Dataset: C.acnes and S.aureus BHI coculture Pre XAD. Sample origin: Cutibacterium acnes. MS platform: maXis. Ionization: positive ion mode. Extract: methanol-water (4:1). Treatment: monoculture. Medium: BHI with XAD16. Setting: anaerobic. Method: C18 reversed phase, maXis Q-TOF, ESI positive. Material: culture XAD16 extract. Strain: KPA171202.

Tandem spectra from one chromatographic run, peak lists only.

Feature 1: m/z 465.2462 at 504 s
mz <- c(102.090, 129.070, 158.121, 221.123, 257.104, 261.969, 269.130, 272.169, 273.075, 274.071, 291.112, 311.303, 313.102, 341.177, 368.349, 369.163, 418.196, 465.245)
intensity <- c(3, 2, 2, 2, 2, 2, 2, 2, 2, 2, 2, 4, 2, 2, 13, 2, 2, 100)

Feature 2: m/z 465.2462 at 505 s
mz <- c(95.084, 103.059, 132.103, 136.069, 155.083, 168.123, 202.125, 217.935, 222.050, 227.121, 263.141, 267.134, 311.288, 315.154, 343.225, 368.351, 463.278, 465.242)
intensity <- c(6, 5, 5, 6, 7, 5, 6, 5, 5, 5, 7, 6, 7, 9, 6, 15, 6, 100)

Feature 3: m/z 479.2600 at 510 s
mz <- c(103.120, 120.079, 140.073, 153.111, 156.094, 185.087, 194.073, 204.055, 224.080, 254.150, 260.126, 293.205, 366.143, 369.117, 386.195, 432.204, 434.197, 479.259)
intensity <- c(6, 5, 6, 6, 6, 6, 6, 6, 6, 8, 7, 6, 7, 6, 6, 11, 16, 100)

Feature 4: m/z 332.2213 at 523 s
mz <- c(96.994, 103.053, 105.061, 113.042, 122.103, 136.063, 140.067, 148.086, 149.061, 230.154, 240.278, 259.160, 271.188, 286.218, 287.239, 314.211, 315.216, 332.219)
intensity <- c(5, 6, 5, 5, 6, 6, 6, 5, 12, 6, 8, 5, 7, 34, 6, 100, 25, 36)

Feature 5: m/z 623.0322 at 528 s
mz <- c(287.949, 289.942, 290.925, 329.956, 331.953, 351.958, 353.953, 393.971, 413.978, 415.971, 455.984, 457.983, 475.993, 477.990, 540.004, 541.007, 558.013, 623.032)
intensity <- c(5, 6, 5, 6, 12, 7, 5, 23, 13, 16, 20, 6, 22, 39, 100, 13, 29, 92)

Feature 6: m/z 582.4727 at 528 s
mz <- c(102.090, 123.116, 311.294, 368.351, 369.353, 558.012, 582.472)
intensity <- c(9, 14, 36, 100, 23, 7, 18)

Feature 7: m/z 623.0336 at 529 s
mz <- c(289.943, 290.929, 331.955, 333.948, 351.960, 393.969, 413.976, 415.970, 455.989, 457.983, 475.992, 477.989, 478.988, 540.006, 541.009, 558.017, 559.017, 623.032)
intensity <- c(10, 5, 13, 5, 10, 22, 13, 14, 19, 6, 26, 40, 5, 100, 12, 35, 5, 97)

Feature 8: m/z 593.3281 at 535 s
mz <- c(102.096, 105.072, 123.117, 133.062, 173.039, 197.139, 220.144, 252.100, 279.126, 282.291, 291.229, 294.137, 310.322, 311.295, 343.158, 396.388, 591.401, 593.330)
intensity <- c(5, 4, 6, 6, 4, 5, 5, 5, 4, 5, 5, 4, 6, 5, 4, 12, 4, 100)

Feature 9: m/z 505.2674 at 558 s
mz <- c(123.117, 124.111, 136.052, 138.048, 162.068, 170.117, 218.129, 461.275, 503.365)
intensity <- c(9, 20, 100, 30, 5, 5, 8, 7, 5)

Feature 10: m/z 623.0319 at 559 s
mz <- c(287.947, 289.944, 329.958, 331.955, 351.962, 353.957, 393.971, 413.976, 415.974, 455.988, 457.983, 475.993, 477.990, 478.990, 540.006, 541.011, 558.017, 623.032)
intensity <- c(5, 8, 5, 13, 9, 4, 25, 14, 16, 18, 6, 24, 41, 5, 100, 12, 36, 92)

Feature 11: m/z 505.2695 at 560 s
mz <- c(124.113, 135.124, 136.052, 138.050, 138.129, 150.985, 162.069, 165.129, 183.018, 218.130, 248.168, 276.161, 294.169, 314.191, 336.182, 444.337, 461.275, 503.325)
intensity <- c(24, 5, 100, 15, 7, 5, 9, 5, 6, 6, 5, 8, 6, 6, 13, 5, 5, 5)

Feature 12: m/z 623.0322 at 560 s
mz <- c(289.943, 291.938, 331.954, 351.961, 353.953, 393.971, 395.968, 413.978, 415.973, 455.987, 457.984, 475.995, 477.990, 478.988, 540.006, 541.011, 558.017, 623.032)
intensity <- c(7, 5, 12, 8, 4, 22, 5, 15, 13, 19, 6, 22, 40, 5, 100, 11, 34, 97)

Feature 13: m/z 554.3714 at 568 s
mz <- c(117.091, 175.136, 215.133, 233.177, 282.284, 283.280, 331.208, 389.248, 419.186, 447.295, 448.294, 503.326, 505.332, 551.299, 551.632, 552.302, 552.612, 554.369)
intensity <- c(22, 13, 11, 23, 14, 10, 11, 16, 16, 23, 17, 13, 18, 15, 28, 17, 13, 100)

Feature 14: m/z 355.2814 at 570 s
mz <- c(96.994, 113.056, 119.051, 137.061, 153.083, 159.080, 168.099, 171.110, 173.084, 183.056, 206.077, 206.191, 215.076, 230.139, 290.242, 308.138, 340.358, 355.281)
intensity <- c(3, 3, 15, 4, 3, 3, 4, 4, 3, 4, 3, 3, 5, 7, 3, 5, 3, 100)

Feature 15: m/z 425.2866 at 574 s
mz <- c(123.039, 125.063, 136.077, 168.094, 185.073, 197.009, 198.079, 213.005, 220.022, 232.999, 254.149, 259.170, 293.128, 324.328, 325.328, 382.190, 423.273, 425.286)
intensity <- c(2, 2, 1, 2, 2, 2, 2, 2, 1, 1, 1, 1, 2, 17, 5, 1, 2, 100)

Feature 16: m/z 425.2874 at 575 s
mz <- c(132.104, 135.119, 151.148, 157.127, 163.132, 174.138, 183.153, 191.110, 193.135, 197.012, 213.008, 217.003, 232.998, 247.011, 253.149, 301.137, 324.325, 425.287)
intensity <- c(2, 1, 2, 1, 1, 1, 1, 2, 1, 2, 2, 2, 4, 2, 1, 3, 16, 100)

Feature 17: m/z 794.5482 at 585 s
mz <- c(130.087, 132.101, 439.201, 495.266, 496.269, 551.328, 552.330, 553.338, 607.391, 608.392, 609.401, 663.452, 664.453, 665.458)
intensity <- c(5, 25, 7, 66, 22, 100, 36, 7, 92, 36, 9, 72, 30, 7)

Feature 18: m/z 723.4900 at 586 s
mz <- c(439.203, 495.264, 496.269, 551.328, 552.332, 607.391, 608.395, 663.453, 664.456, 685.435, 686.437)
intensity <- c(8, 42, 14, 46, 19, 33, 13, 18, 9, 100, 23)

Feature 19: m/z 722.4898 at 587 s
mz <- c(439.203, 495.266, 496.269, 551.328, 552.331, 553.335, 607.391, 608.394, 609.398, 663.453, 664.455, 685.434, 686.437)
intensity <- c(15, 81, 23, 87, 28, 5, 68, 27, 5, 34, 17, 100, 4)

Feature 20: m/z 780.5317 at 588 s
mz <- c(116.071, 118.085, 439.205, 495.266, 496.267, 497.272, 551.328, 552.330, 553.338, 607.389, 608.392, 609.398, 663.453, 664.457, 665.464)
intensity <- c(16, 17, 12, 77, 21, 6, 100, 33, 6, 97, 38, 7, 55, 28, 5)

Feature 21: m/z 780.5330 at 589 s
mz <- c(116.072, 118.086, 439.202, 495.264, 496.267, 497.272, 551.328, 552.334, 553.333, 607.390, 608.391, 609.400, 663.452, 664.457, 665.459)
intensity <- c(8, 18, 12, 70, 25, 6, 100, 36, 7, 100, 33, 6, 55, 32, 6)

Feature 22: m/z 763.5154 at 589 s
mz <- c(98.074, 101.072, 102.072, 102.093, 102.128, 103.124, 104.068, 229.148, 495.262, 551.329, 552.331, 607.380, 608.399, 663.450, 664.453)
intensity <- c(6, 100, 13, 49, 5, 8, 7, 4, 28, 19, 12, 22, 6, 9, 5)

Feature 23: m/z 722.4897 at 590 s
mz <- c(439.202, 440.206, 495.265, 496.268, 497.272, 551.328, 552.332, 553.335, 607.390, 608.393, 609.396, 663.452, 664.457, 685.435)
intensity <- c(18, 5, 92, 27, 4, 100, 35, 7, 75, 33, 7, 44, 16, 87)

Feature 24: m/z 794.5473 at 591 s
mz <- c(132.102, 439.201, 495.265, 496.267, 497.272, 551.329, 552.333, 553.337, 607.391, 608.396, 609.397, 663.454, 664.458, 665.462)
intensity <- c(21, 9, 71, 24, 4, 100, 35, 5, 97, 38, 9, 63, 28, 7)

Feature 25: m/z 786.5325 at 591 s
mz <- c(122.096, 123.093, 124.087, 125.083, 495.264, 496.266, 551.325, 552.330, 553.328, 607.392, 608.391, 663.451, 664.454)
intensity <- c(4, 4, 100, 34, 19, 8, 21, 13, 4, 19, 9, 12, 7)

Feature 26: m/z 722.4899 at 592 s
mz <- c(439.203, 440.206, 495.266, 496.269, 497.272, 551.328, 552.332, 553.335, 607.391, 608.395, 609.396, 663.453, 664.456, 665.459, 685.435, 686.436)
intensity <- c(18, 5, 99, 28, 5, 100, 36, 7, 78, 32, 6, 42, 19, 4, 83, 4)

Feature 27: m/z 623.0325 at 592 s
mz <- c(287.947, 289.945, 291.941, 331.952, 351.959, 353.956, 393.970, 413.978, 415.975, 455.989, 457.983, 475.994, 477.988, 540.006, 541.009, 558.016, 559.018, 623.031)
intensity <- c(5, 8, 5, 10, 8, 5, 25, 13, 13, 21, 6, 23, 39, 100, 13, 34, 4, 93)

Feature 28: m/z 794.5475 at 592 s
mz <- c(132.102, 439.203, 495.265, 496.267, 551.326, 552.331, 553.333, 607.390, 608.393, 609.399, 663.452, 664.458, 665.456)
intensity <- c(22, 8, 67, 21, 98, 34, 7, 100, 38, 9, 64, 31, 7)

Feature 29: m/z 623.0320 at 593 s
mz <- c(287.949, 289.941, 331.953, 351.959, 353.953, 393.969, 395.969, 413.977, 415.972, 455.987, 457.983, 475.992, 477.989, 478.988, 540.005, 541.010, 558.015, 623.031)
intensity <- c(4, 7, 13, 7, 4, 25, 4, 13, 15, 20, 5, 21, 39, 4, 100, 12, 34, 94)

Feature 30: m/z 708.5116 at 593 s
mz <- c(244.128, 383.138, 439.203, 495.264, 496.269, 497.268, 551.326, 552.328, 553.325, 607.388, 608.395, 609.400, 663.451, 664.447)
intensity <- c(17, 5, 30, 98, 39, 5, 100, 31, 9, 59, 40, 10, 53, 14)

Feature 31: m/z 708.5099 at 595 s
mz <- c(244.129, 366.213, 383.136, 439.199, 495.267, 496.268, 497.266, 551.328, 552.335, 607.388, 608.393, 609.406, 663.452, 664.455, 665.453)
intensity <- c(12, 5, 5, 18, 97, 28, 10, 100, 27, 83, 37, 6, 38, 20, 5)

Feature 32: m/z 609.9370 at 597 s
mz <- c(117.091, 157.124, 175.132, 233.172, 234.175, 313.199, 331.208, 363.196, 389.248, 419.253, 445.272, 447.293, 475.314, 495.265, 505.332, 551.324, 563.375, 608.419)
intensity <- c(73, 32, 36, 72, 50, 67, 35, 32, 100, 41, 32, 87, 53, 55, 56, 41, 41, 31)

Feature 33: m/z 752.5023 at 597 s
mz <- c(439.205, 440.211, 495.265, 496.273, 497.271, 551.329, 552.329, 553.330, 607.389, 608.394, 609.399, 663.452, 664.461, 665.461, 685.427, 686.441, 687.461, 750.541)
intensity <- c(17, 4, 100, 23, 6, 96, 35, 5, 72, 37, 7, 50, 19, 9, 11, 17, 6, 4)

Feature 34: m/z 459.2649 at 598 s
mz <- c(253.097, 263.044, 291.079, 292.080, 347.140, 348.145, 403.201, 404.208, 405.200, 457.347)
intensity <- c(7, 4, 100, 16, 88, 5, 64, 6, 5, 19)

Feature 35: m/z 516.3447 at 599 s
mz <- c(100.076, 121.101, 156.045, 167.073, 215.177, 291.082, 347.134, 348.145, 381.275, 403.204, 404.205, 459.267, 495.320, 513.410, 516.343)
intensity <- c(4, 5, 4, 4, 5, 12, 23, 8, 4, 100, 20, 19, 5, 4, 52)

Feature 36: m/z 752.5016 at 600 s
mz <- c(439.202, 440.209, 495.265, 496.269, 551.325, 552.330, 553.335, 607.387, 608.397, 609.402, 663.456, 664.451, 665.451, 685.433)
intensity <- c(12, 7, 75, 32, 100, 33, 6, 72, 28, 10, 35, 30, 7, 5)

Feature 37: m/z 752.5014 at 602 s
mz <- c(439.204, 495.265, 496.268, 497.260, 551.328, 552.333, 553.346, 607.390, 608.390, 609.396, 663.452, 664.453, 665.465, 685.438, 686.439)
intensity <- c(15, 84, 26, 6, 100, 34, 6, 76, 39, 9, 44, 22, 5, 20, 13)

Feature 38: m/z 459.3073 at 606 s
mz <- c(97.053, 161.028, 182.054, 273.149, 312.197, 343.107, 399.295, 457.350, 459.306)
intensity <- c(2, 2, 2, 2, 2, 3, 2, 48, 100)

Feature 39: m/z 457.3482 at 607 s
mz <- c(121.100, 132.100, 141.095, 143.072, 147.122, 159.095, 187.067, 217.099, 280.151, 310.113, 323.259, 386.241, 387.244, 455.337, 457.347)
intensity <- c(3, 3, 3, 2, 2, 2, 2, 3, 2, 2, 2, 4, 2, 3, 100)

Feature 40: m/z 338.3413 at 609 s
mz <- c(152.104, 165.092, 195.084, 224.128, 225.130, 336.250, 338.342)
intensity <- c(4, 4, 9, 100, 21, 36, 5)

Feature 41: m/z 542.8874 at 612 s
mz <- c(156.067, 157.123, 215.164, 233.174, 255.153, 256.261, 273.203, 353.221, 370.258, 371.247, 389.248, 430.285, 469.314, 482.383, 483.241, 487.327, 540.531, 541.378)
intensity <- c(24, 100, 63, 36, 17, 26, 19, 28, 25, 21, 18, 15, 20, 40, 19, 23, 48, 22)

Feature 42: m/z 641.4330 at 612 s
mz <- c(117.090, 175.134, 233.173, 234.149, 234.182, 262.140, 280.155, 291.221, 371.233, 389.249, 447.290, 477.319, 505.331, 506.336, 563.375, 564.390, 621.413, 641.437)
intensity <- c(14, 13, 11, 14, 9, 13, 51, 16, 9, 19, 25, 12, 15, 10, 16, 11, 8, 100)

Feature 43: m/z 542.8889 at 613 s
mz <- c(156.065, 157.123, 175.137, 183.064, 215.164, 219.175, 249.110, 256.263, 311.292, 337.174, 370.256, 371.252, 429.282, 469.308, 482.378, 499.276, 527.359, 540.535)
intensity <- c(39, 100, 28, 23, 37, 35, 25, 39, 22, 28, 50, 30, 36, 22, 35, 26, 26, 25)

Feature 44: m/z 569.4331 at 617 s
mz <- c(157.101, 158.104, 163.112, 219.174, 251.141, 252.145, 307.205, 308.212, 363.268, 364.271, 365.274, 513.371, 569.435)
intensity <- c(36, 6, 8, 34, 22, 6, 33, 7, 100, 27, 5, 6, 66)

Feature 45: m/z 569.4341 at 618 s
mz <- c(157.100, 158.105, 163.111, 219.175, 220.178, 237.127, 249.128, 251.143, 252.146, 307.206, 308.206, 363.268, 364.271, 365.280, 513.373, 569.434)
intensity <- c(39, 6, 6, 39, 7, 4, 4, 28, 4, 35, 5, 100, 24, 6, 6, 74)

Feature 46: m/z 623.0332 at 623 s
mz <- c(289.940, 331.953, 351.962, 353.956, 373.967, 393.971, 395.964, 413.977, 415.973, 455.988, 457.979, 475.994, 477.987, 478.989, 540.005, 541.010, 558.017, 623.031)
intensity <- c(6, 11, 8, 5, 4, 21, 4, 14, 14, 16, 6, 20, 35, 5, 100, 10, 34, 90)

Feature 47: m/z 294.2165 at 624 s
mz <- c(125.072, 130.061, 137.072, 162.095, 193.160, 214.102, 216.005, 220.157, 221.165, 221.207, 223.055, 247.141, 249.160, 250.161, 251.149, 264.215, 268.147, 294.216)
intensity <- c(29, 8, 35, 11, 5, 5, 5, 6, 24, 8, 7, 23, 100, 20, 6, 5, 5, 49)

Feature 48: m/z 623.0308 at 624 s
mz <- c(287.948, 289.943, 329.957, 331.955, 351.960, 373.967, 393.972, 413.976, 415.972, 455.986, 457.983, 475.993, 477.989, 478.990, 540.007, 541.008, 558.018, 623.032)
intensity <- c(5, 7, 5, 12, 9, 5, 25, 12, 12, 21, 6, 20, 39, 6, 100, 12, 32, 97)

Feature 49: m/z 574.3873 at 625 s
mz <- c(151.073, 157.121, 165.166, 169.050, 191.144, 215.166, 239.065, 241.068, 256.092, 371.245, 389.260, 429.280, 447.228, 447.312, 487.318, 529.350, 572.389, 574.388)
intensity <- c(5, 35, 4, 5, 5, 12, 6, 9, 6, 9, 5, 13, 6, 4, 5, 4, 6, 100)

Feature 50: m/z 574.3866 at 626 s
mz <- c(115.078, 157.121, 169.049, 173.102, 180.068, 187.061, 195.060, 215.163, 241.069, 295.185, 313.121, 371.243, 429.282, 469.314, 527.364, 546.379, 572.035, 574.388)
intensity <- c(3, 18, 3, 2, 2, 2, 3, 7, 4, 3, 2, 4, 6, 4, 2, 2, 4, 100)

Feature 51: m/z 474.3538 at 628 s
mz <- c(100.078, 136.123, 137.130, 155.068, 195.108, 197.131, 250.112, 269.185, 276.167, 312.187, 326.205, 362.229, 363.232, 432.205, 471.157, 471.366, 472.380, 474.353)
intensity <- c(3, 3, 3, 5, 4, 3, 4, 4, 3, 3, 3, 28, 7, 10, 3, 29, 10, 100)

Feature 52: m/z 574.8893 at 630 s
mz <- c(115.081, 157.121, 164.086, 177.051, 215.167, 241.072, 241.123, 295.192, 315.145, 447.298, 465.258, 466.253, 506.327, 513.368, 563.379, 572.037, 572.391, 574.889)
intensity <- c(13, 41, 10, 10, 12, 19, 11, 13, 11, 11, 23, 12, 12, 10, 14, 21, 35, 100)

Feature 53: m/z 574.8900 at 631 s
mz <- c(106.074, 118.087, 132.101, 137.057, 157.120, 191.147, 241.068, 266.141, 371.241, 372.244, 385.232, 465.246, 572.059, 572.217, 572.402, 573.051, 573.216, 574.888)
intensity <- c(14, 36, 12, 13, 25, 14, 24, 13, 16, 12, 19, 33, 13, 13, 30, 17, 14, 100)

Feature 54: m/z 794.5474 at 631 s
mz <- c(132.104, 147.005, 205.017, 215.172, 289.144, 386.202, 439.200, 495.267, 496.263, 551.328, 552.336, 553.329, 607.388, 608.390, 609.401, 663.456, 664.458, 665.453)
intensity <- c(23, 4, 4, 5, 4, 5, 5, 50, 10, 84, 26, 7, 94, 46, 11, 100, 55, 12)

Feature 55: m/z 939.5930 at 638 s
mz <- c(219.174, 415.178, 416.175, 416.209, 471.242, 472.242, 527.310, 528.301, 530.311, 564.235, 565.235, 637.308, 638.302, 694.367, 695.376, 732.412, 937.589, 939.596)
intensity <- c(2, 6, 4, 2, 2, 5, 5, 4, 2, 2, 2, 2, 3, 2, 2, 2, 3, 100)

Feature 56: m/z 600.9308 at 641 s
mz <- c(115.076, 117.091, 157.124, 158.125, 175.131, 215.163, 216.171, 233.175, 273.204, 353.227, 371.239, 407.302, 429.275, 487.330, 509.352, 527.352, 545.375, 599.415)
intensity <- c(19, 12, 100, 11, 13, 45, 16, 18, 14, 15, 22, 9, 32, 14, 11, 8, 9, 8)

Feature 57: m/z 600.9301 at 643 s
mz <- c(157.123, 158.125, 175.135, 177.118, 215.164, 216.172, 233.174, 255.153, 273.210, 295.186, 353.233, 371.244, 429.284, 487.331, 527.353, 528.353, 545.363, 563.379)
intensity <- c(100, 14, 8, 11, 29, 5, 13, 8, 9, 9, 10, 12, 19, 10, 12, 6, 9, 6)

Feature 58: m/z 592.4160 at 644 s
mz <- c(157.121, 158.130, 175.132, 213.074, 215.162, 216.169, 234.180, 310.310, 311.317, 327.335, 328.348, 332.126, 429.287, 482.278, 585.402, 589.434, 589.478, 589.560)
intensity <- c(53, 31, 28, 41, 29, 31, 21, 100, 27, 89, 26, 19, 25, 26, 24, 23, 41, 26)

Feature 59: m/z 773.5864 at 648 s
mz <- c(163.110, 219.174, 220.180, 509.336, 510.342, 511.367, 773.587)
intensity <- c(5, 76, 14, 4, 4, 3, 100)

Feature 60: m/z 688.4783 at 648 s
mz <- c(175.139, 213.078, 245.130, 251.090, 255.149, 272.136, 305.167, 308.142, 324.147, 389.255, 447.309, 516.328, 576.349, 628.458, 629.456, 685.434, 686.457, 688.473)
intensity <- c(6, 11, 7, 11, 6, 7, 6, 11, 6, 8, 6, 9, 9, 28, 9, 28, 34, 100)
